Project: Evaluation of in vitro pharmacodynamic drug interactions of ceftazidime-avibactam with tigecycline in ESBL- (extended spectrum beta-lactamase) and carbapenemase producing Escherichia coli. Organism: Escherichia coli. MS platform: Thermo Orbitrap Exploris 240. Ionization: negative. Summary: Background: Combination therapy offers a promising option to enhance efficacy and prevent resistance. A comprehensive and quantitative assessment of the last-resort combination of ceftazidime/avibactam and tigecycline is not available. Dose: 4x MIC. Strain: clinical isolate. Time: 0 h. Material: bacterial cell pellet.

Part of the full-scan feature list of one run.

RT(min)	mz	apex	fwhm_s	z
1.51	120.0568	7.7e5	3	-
1.51	132.0569	7.7e5	6	-
1.51	147.0678	6.9e5	3	-
1.51	124.0518	6.8e5	8	-
1.51	68.0142	5.9e5	7	-
1.51	82.0411	4.8e5	8	-
1.51	136.0518	3.5e5	6	-
1.51	148.0518	3.4e5	3	-
1.51	134.0361	3.3e5	8	-
1.51	82.0299	3.0e5	6	-
1.51	105.0459	3.0e5	3	-
1.51	95.0252	2.8e5	8	-
1.51	138.0674	2.7e5	8	-
1.51	97.0408	2.6e5	7	-
1.51	106.0262	2.6e5	4	-
1.51	123.0565	2.5e5	4	-
1.51	96.0568	2.4e5	6	-
1.51	150.0674	2.3e5	4	-
1.51	174.0787	2.2e5	7	-
1.51	149.0470	1.9e5	7	-
1.51	134.0725	1.8e5	7	-
1.51	110.0361	1.7e5	12	-
1.51	89.0146	1.6e5	6	-
1.51	108.0568	1.6e5	6	-
1.51	146.0725	1.5e5	5	-
1.51	266.1515	1.3e5	21	-
1.51	119.0364	1.2e5	5	-
1.51	722.0112	1.1e5	16	-
1.51	257.2124	1.0e5	5	-
1.51	80.0255	1.0e5	6	-
1.51	106.0559	9.9e4	7	-
1.51	284.9691	9.8e4	5	-
1.51	61.9817	9.2e4	14	-
1.51	135.0202	8.8e4	8	-
1.51	61.9895	8.8e4	14	-
1.52	687.9802	1.7e6	21	-
1.52	270.2076	5.8e5	3	1
1.52	243.1967	5.0e5	4	-
1.52	469.3650	3.0e5	4	-
1.52	702.9992	2.1e5	14	-
